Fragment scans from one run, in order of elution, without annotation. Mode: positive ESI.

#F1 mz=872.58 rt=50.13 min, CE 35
533.26=38;
534.35=56;
592.46=17;
593.32=71;
594.25=100

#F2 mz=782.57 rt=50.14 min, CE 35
265.47=25;
500.26=34;
502.35=100;
504.53=18;
520.36=53;
522.45=19;
589.60=31;
599.67=17;
739.18=29;
755.85=28

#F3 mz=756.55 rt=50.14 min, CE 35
478.45=83;
496.19=26;
500.36=100;
504.24=22;
518.58=18;
573.35=34;
599.44=20;
600.35=20;
614.38=45;
709.44=14

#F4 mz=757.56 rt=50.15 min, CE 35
478.08=40;
479.03=29;
496.36=31;
497.34=23;
500.40=54;
501.32=100;
519.30=22;
583.78=48;
616.83=22;
741.40=20

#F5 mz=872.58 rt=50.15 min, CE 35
533.23=35;
534.23=57;
592.43=16;
593.24=69;
594.33=100

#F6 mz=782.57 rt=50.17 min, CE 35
331.47=23;
385.42=26;
500.36=30;
502.43=100;
504.51=20;
520.38=45;
522.41=27;
605.35=18;
671.83=25;
700.73=19

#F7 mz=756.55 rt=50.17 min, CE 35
289.51=14;
434.70=87;
478.71=17;
496.06=23;
500.29=100;
599.60=21;
614.40=33;
676.01=17;
710.25=16;
740.34=23

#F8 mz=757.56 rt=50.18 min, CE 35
476.24=18;
478.40=82;
479.22=33;
496.28=53;
497.16=24;
500.28=100;
519.42=34;
574.49=12;
616.34=17;
725.42=15

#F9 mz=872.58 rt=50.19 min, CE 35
533.29=35;
534.29=52;
592.27=12;
593.32=72;
594.27=100

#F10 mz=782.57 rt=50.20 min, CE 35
337.08=51;
339.31=25;
500.51=43;
502.32=100;
504.20=79;
518.30=30;
520.43=49;
522.24=39;
599.44=28;
708.17=37

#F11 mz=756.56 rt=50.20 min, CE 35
319.15=24;
478.25=27;
496.22=100;
500.38=73;
517.96=30;
573.36=41;
600.58=19;
614.36=30;
737.56=19;
739.57=53

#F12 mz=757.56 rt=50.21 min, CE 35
317.36=32;
377.16=36;
478.42=81;
479.26=61;
496.30=71;
500.41=100;
502.26=39;
544.21=47;
601.30=41;
736.17=33

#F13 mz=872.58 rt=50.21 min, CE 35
533.25=36;
534.35=62;
592.48=15;
593.32=63;
594.26=100

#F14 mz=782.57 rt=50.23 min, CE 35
262.18=22;
331.12=22;
458.94=26;
500.35=100;
504.56=25;
520.45=57;
553.56=59;
589.14=35;
664.74=30;
737.49=25

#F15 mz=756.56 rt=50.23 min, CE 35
396.80=100;
476.21=88;
496.31=77;
500.45=87;
518.21=69;
559.57=54;
573.53=53;
579.17=39;
737.86=43;
740.45=63

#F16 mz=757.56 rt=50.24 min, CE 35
478.32=30;
496.25=42;
497.31=34;
500.30=100;
514.26=12;
543.72=11;
600.67=17;
675.40=14;
736.51=13;
740.23=17

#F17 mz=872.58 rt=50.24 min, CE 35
533.23=38;
534.26=56;
592.38=13;
593.30=71;
594.30=100

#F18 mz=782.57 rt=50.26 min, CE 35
500.40=80;
501.28=41;
502.29=27;
520.27=46;
522.48=100;
553.42=26;
597.41=23;
599.52=38;
653.27=25;
692.34=44

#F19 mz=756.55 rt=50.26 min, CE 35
317.39=18;
478.39=55;
496.33=100;
500.41=83;
501.24=20;
502.47=24;
599.82=19;
662.84=18;
695.26=23;
739.68=35

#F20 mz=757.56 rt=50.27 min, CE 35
320.03=27;
478.48=48;
479.34=49;
496.42=100;
497.33=25;
500.23=46;
501.26=49;
573.04=19;
617.45=23;
740.77=33

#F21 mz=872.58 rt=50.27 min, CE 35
533.25=40;
534.22=64;
592.41=15;
593.27=76;
594.25=100

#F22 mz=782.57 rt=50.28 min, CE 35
478.48=43;
497.39=21;
500.18=28;
502.36=100;
504.57=22;
518.39=21;
520.34=39;
522.22=29;
553.43=28;
724.90=23

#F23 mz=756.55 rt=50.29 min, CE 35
337.29=22;
460.64=35;
477.44=22;
479.45=21;
496.37=32;
500.25=100;
554.61=60;
629.47=37;
666.24=33;
739.48=32

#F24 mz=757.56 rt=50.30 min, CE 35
317.38=13;
461.41=16;
475.31=15;
478.45=15;
491.54=19;
496.27=100;
497.44=43;
500.32=67;
501.50=26;
695.75=16

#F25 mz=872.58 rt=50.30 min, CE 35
533.26=43;
534.25=66;
592.39=18;
593.26=85;
594.27=100

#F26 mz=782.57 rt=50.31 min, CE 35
497.34=27;
500.03=35;
502.56=100;
504.43=25;
518.09=32;
520.45=46;
522.33=42;
599.47=60;
764.39=29;
765.84=29

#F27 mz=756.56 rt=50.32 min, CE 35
317.33=12;
433.22=9;
478.36=48;
496.47=89;
500.36=100;
502.24=13;
614.64=14;
617.49=15;
739.55=11;
740.57=14

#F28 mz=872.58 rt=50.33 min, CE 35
533.27=43;
534.30=54;
592.25=12;
593.28=79;
594.28=100

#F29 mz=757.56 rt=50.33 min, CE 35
317.25=23;
478.29=39;
479.39=47;
496.41=55;
497.38=38;
500.23=100;
501.60=27;
519.43=22;
615.41=28;
738.57=22

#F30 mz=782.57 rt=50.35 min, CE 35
369.40=26;
415.36=21;
500.41=100;
502.15=24;
520.63=23;
522.38=31;
641.48=24;
670.43=22;
737.30=35;
765.61=25

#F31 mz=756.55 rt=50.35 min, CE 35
452.44=13;
478.48=19;
496.37=100;
500.30=69;
501.47=17;
599.49=21;
627.87=44;
711.72=16;
738.59=23;
739.37=26

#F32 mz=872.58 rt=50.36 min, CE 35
533.30=42;
534.30=57;
592.43=16;
593.31=72;
594.30=100

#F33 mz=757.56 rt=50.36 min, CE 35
253.23=17;
397.39=39;
478.50=71;
489.09=18;
496.30=59;
497.36=16;
500.18=100;
501.31=42;
618.38=35;
741.60=26

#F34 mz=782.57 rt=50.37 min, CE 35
501.81=100;
508.50=43;
518.69=60;
520.62=70;
522.45=49;
573.45=45;
582.36=49;
589.36=64;
599.44=61;
664.70=53

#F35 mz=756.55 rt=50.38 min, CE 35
290.29=11;
478.41=38;
496.32=50;
500.40=100;
501.47=24;
557.56=9;
599.40=7;
710.42=7;
713.49=7;
740.19=7

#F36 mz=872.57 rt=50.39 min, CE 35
533.25=45;
534.25=63;
592.36=17;
593.29=80;
594.25=100

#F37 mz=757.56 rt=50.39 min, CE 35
478.30=23;
479.47=29;
496.15=34;
497.35=24;
500.32=100;
503.34=22;
505.24=17;
599.57=18;
600.32=47;
738.37=18

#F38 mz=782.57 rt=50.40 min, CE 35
308.23=19;
318.93=17;
369.08=18;
500.46=47;
502.27=27;
504.45=42;
518.19=37;
522.28=100;
553.12=33;
735.20=17

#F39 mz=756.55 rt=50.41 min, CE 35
248.02=17;
370.41=13;
466.86=12;
478.24=40;
496.26=73;
500.32=100;
614.48=23;
651.56=14;
709.77=18;
737.53=23

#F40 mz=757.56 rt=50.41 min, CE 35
267.14=43;
416.51=29;
476.23=34;
478.42=97;
479.29=40;
496.33=100;
500.26=84;
545.97=36;
617.25=26;
632.19=23

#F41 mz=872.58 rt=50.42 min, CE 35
533.22=43;
534.24=61;
592.25=11;
593.26=78;
594.26=100

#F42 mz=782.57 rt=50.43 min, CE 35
307.06=41;
330.95=27;
385.55=32;
502.44=100;
504.33=68;
522.26=62;
544.41=62;
571.74=46;
588.85=33;
721.52=39

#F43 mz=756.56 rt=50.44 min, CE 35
476.33=21;
478.23=31;
479.34=16;
496.34=100;
500.29=63;
573.39=14;
600.52=12;
710.07=19;
736.21=9;
740.28=27

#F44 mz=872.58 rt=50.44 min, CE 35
533.30=39;
534.30=53;
592.31=12;
593.31=74;
594.30=100

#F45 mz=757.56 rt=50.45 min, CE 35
478.44=58;
496.29=100;
497.60=42;
500.41=42;
501.32=28;
598.31=22;
603.29=22;
725.27=23;
738.37=24;
739.80=27

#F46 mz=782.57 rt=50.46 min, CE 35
387.51=56;
497.14=58;
499.17=52;
500.35=85;
502.30=62;
504.38=75;
518.01=56;
571.33=62;
641.64=67;
643.48=100

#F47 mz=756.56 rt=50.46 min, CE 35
303.35=17;
317.27=17;
441.13=16;
478.38=51;
496.37=100;
500.37=95;
522.30=25;
599.39=94;
622.11=25;
710.24=19

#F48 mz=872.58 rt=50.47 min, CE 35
533.24=40;
534.29=57;
592.33=13;
593.24=76;
594.24=100

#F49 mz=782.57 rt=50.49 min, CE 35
335.54=48;
339.23=70;
497.23=55;
500.36=100;
502.38=48;
504.27=96;
525.30=83;
531.54=49;
555.46=48;
571.43=77

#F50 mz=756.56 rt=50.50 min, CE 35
431.62=16;
478.56=24;
496.22=100;
500.34=68;
544.18=22;
573.67=20;
599.31=27;
615.42=18;
738.32=20;
739.61=29

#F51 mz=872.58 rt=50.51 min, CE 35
533.34=44;
534.29=60;
592.35=10;
593.31=78;
594.26=100

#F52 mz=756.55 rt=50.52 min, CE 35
295.18=36;
317.30=40;
478.23=59;
496.31=100;
500.40=91;
501.16=33;
530.43=33;
615.55=36;
709.52=27;
710.82=33

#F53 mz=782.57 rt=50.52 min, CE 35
426.15=40;
461.48=100;
497.43=58;
500.62=60;
504.38=38;
520.45=44;
522.67=87;
640.59=40;
643.20=46;
661.41=39

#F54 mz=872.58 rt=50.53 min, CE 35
533.27=40;
534.28=61;
592.35=15;
593.30=75;
594.28=100

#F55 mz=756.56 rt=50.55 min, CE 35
237.33=16;
317.56=17;
434.03=100;
478.26=29;
496.08=96;
573.54=90;
599.64=58;
615.35=39;
665.44=60;
733.15=35

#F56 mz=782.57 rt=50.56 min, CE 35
293.14=34;
317.19=31;
478.40=37;
500.53=64;
501.32=45;
502.41=100;
504.51=55;
545.55=32;
553.22=34;
575.25=50

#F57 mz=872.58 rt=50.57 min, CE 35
533.28=37;
534.34=55;
592.49=15;
593.28=65;
594.31=100

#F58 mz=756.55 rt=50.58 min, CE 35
478.20=74;
496.25=56;
500.46=100;
501.51=15;
573.27=39;
614.18=15;
615.17=11;
652.51=12;
680.27=20;
740.34=22

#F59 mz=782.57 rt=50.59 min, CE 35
337.23=30;
461.16=36;
500.36=100;
503.36=27;
504.44=52;
556.34=30;
589.40=59;
599.19=49;
619.67=31;
641.19=66

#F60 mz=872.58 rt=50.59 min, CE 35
533.26=40;
534.25=57;
592.33=14;
593.30=73;
594.29=100

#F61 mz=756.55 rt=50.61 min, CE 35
250.24=13;
397.79=24;
434.98=27;
478.39=38;
496.42=41;
500.28=100;
512.53=22;
517.74=16;
599.54=28;
737.39=25

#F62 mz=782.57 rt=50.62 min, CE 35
274.84=25;
335.07=25;
339.45=52;
500.43=100;
502.31=66;
504.48=56;
522.26=35;
553.32=61;
599.36=27;
763.57=34

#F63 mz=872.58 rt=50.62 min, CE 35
533.26=40;
534.27=60;
592.49=16;
593.30=69;
594.27=100

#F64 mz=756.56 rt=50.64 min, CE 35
416.33=31;
478.28=34;
496.31=43;
500.37=100;
522.29=26;
606.60=34;
615.36=50;
686.35=16;
710.89=21;
738.68=18

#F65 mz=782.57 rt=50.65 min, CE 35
331.20=40;
491.60=45;
502.27=100;
535.49=42;
553.70=71;
562.38=88;
599.54=52;
670.31=48;
706.00=68;
746.46=53

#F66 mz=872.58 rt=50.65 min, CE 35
533.27=37;
534.29=58;
592.49=15;
593.32=73;
594.29=100

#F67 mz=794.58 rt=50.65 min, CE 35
337.31=7;
405.26=4;
517.35=5;
518.36=6;
553.83=14;
597.38=13;
615.32=100;
735.29=22;
741.36=8;
759.36=5

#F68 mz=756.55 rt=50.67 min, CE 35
225.40=20;
453.50=20;
461.40=19;
478.43=81;
496.35=98;
500.41=100;
502.43=36;
518.49=23;
601.46=30;
652.24=24

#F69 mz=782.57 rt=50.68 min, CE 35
293.18=43;
502.59=46;
504.16=42;
520.47=100;
525.33=40;
553.17=69;
571.33=46;
575.70=50;
641.25=83;
737.48=34

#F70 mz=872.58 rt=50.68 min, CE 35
533.31=40;
534.36=61;
592.41=15;
593.33=76;
594.36=100

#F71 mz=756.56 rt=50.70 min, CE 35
478.39=49;
496.50=41;
500.29=100;
501.41=17;
505.26=14;
518.25=18;
598.85=14;
601.40=16;
739.54=17;
740.55=22

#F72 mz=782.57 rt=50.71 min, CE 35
455.03=39;
500.58=100;
502.18=72;
504.49=88;
520.33=69;
525.31=57;
588.75=50;
599.51=69;
641.42=88;
747.74=38

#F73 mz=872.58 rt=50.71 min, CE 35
533.28=39;
534.34=62;
592.27=13;
593.27=76;
594.23=100

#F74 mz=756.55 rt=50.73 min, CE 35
411.16=16;
478.31=91;
496.12=28;
500.20=100;
518.56=24;
573.55=26;
599.34=15;
600.47=20;
739.56=18;
740.41=30

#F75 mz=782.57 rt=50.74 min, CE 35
317.42=86;
469.24=77;
493.09=54;
494.44=46;
500.08=75;
502.19=59;
504.28=55;
548.37=68;
599.38=100;
755.89=66

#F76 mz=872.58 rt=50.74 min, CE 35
533.23=38;
534.26=57;
592.26=12;
593.26=77;
594.26=100

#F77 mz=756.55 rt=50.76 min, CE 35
478.08=54;
496.29=100;
500.40=78;
573.44=68;
600.59=41;
614.51=59;
709.58=45;
737.45=58;
738.30=65;
739.32=50

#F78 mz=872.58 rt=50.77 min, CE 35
533.28=38;
534.29=56;
592.44=14;
593.33=69;
594.30=100

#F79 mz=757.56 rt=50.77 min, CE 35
351.07=30;
434.95=17;
477.35=20;
478.48=65;
479.35=34;
496.26=100;
500.26=83;
501.39=34;
503.15=19;
741.58=38

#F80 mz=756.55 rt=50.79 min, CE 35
252.47=25;
478.40=38;
496.19=65;
500.59=100;
501.44=26;
518.25=31;
597.34=21;
599.52=37;
601.73=21;
739.56=41

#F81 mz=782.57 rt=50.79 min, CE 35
389.46=34;
393.92=59;
497.10=27;
500.36=78;
504.36=75;
553.31=100;
651.28=35;
700.46=29;
716.90=34;
762.19=24

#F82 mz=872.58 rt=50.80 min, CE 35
533.25=38;
534.34=63;
592.37=15;
593.25=71;
594.23=100

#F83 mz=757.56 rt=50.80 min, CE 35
318.92=22;
478.41=61;
479.31=31;
496.21=100;
500.27=36;
501.52=39;
573.27=15;
599.36=19;
739.48=24;
740.53=25

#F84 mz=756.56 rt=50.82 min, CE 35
226.19=17;
267.24=11;
428.30=12;
478.44=30;
496.39=73;
500.47=100;
549.38=39;
599.50=49;
601.38=20;
617.14=19

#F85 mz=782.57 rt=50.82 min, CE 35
313.49=48;
325.39=54;
369.62=32;
501.97=35;
502.59=47;
504.42=79;
520.09=49;
553.36=100;
722.79=40;
760.09=63

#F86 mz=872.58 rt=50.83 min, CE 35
533.23=39;
534.26=59;
592.38=13;
593.29=70;
594.25=100

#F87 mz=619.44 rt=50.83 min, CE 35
221.16=21;
352.20=33;
353.30=15;
526.35=38;
527.41=45;
538.53=17;
539.27=47;
583.45=26;
600.38=34;
601.39=100

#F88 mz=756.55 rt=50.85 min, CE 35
478.32=100;
496.19=56;
500.32=87;
501.40=29;
573.52=30;
599.44=24;
600.52=23;
601.28=28;
614.40=28;
740.01=71

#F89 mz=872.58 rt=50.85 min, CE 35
533.29=35;
534.29=57;
592.45=15;
593.32=66;
594.27=100

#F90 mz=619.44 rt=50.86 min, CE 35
221.18=16;
352.23=24;
353.30=16;
525.12=20;
526.33=38;
527.45=35;
539.29=47;
583.47=27;
600.43=29;
601.46=100

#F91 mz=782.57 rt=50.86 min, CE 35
448.47=36;
469.16=41;
476.31=56;
486.66=47;
502.35=93;
522.59=73;
572.01=43;
589.25=100;
641.28=56;
708.30=39

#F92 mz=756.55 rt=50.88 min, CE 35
478.20=69;
479.34=15;
496.40=57;
500.39=100;
501.63=13;
526.69=16;
614.69=21;
648.05=17;
709.63=14;
739.45=22

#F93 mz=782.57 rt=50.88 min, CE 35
422.55=41;
469.22=32;
500.29=100;
502.38=64;
504.41=41;
522.39=33;
583.38=32;
589.41=47;
701.05=30;
708.23=37

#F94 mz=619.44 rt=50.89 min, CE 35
221.31=14;
352.26=26;
353.30=20;
525.36=11;
526.41=38;
527.49=42;
539.39=31;
583.39=23;
600.54=42;
601.46=100

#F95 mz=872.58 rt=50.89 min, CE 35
533.23=37;
534.28=55;
592.37=12;
593.29=74;
594.27=100

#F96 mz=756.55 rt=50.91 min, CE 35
478.33=79;
496.33=100;
500.38=67;
501.40=50;
502.43=41;
599.58=87;
600.51=36;
738.27=63;
739.67=56;
740.50=42

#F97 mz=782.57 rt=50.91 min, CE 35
337.40=40;
437.59=52;
497.14=51;
500.58=51;
504.39=100;
520.53=61;
522.35=66;
526.41=43;
693.38=47;
764.49=100

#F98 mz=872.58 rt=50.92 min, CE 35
533.24=40;
534.26=56;
592.25=12;
593.28=74;
594.28=100

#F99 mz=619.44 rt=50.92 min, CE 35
221.20=14;
352.27=30;
353.29=23;
407.18=15;
526.33=31;
527.32=35;
539.38=25;
583.44=35;
600.32=23;
601.31=100

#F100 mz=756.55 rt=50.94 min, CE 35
478.33=44;
496.48=100;
500.31=73;
517.78=11;
587.40=16;
601.20=17;
737.44=17;
738.66=10;
739.61=13;
740.72=9

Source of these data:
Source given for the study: Spinacia oleracea
Mass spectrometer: LTQ-FT (Thermo Fisher Scientific)
This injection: tissue: leaf; organism: Spinacia oleracea; cultivar: Wasesaradaakari
Project: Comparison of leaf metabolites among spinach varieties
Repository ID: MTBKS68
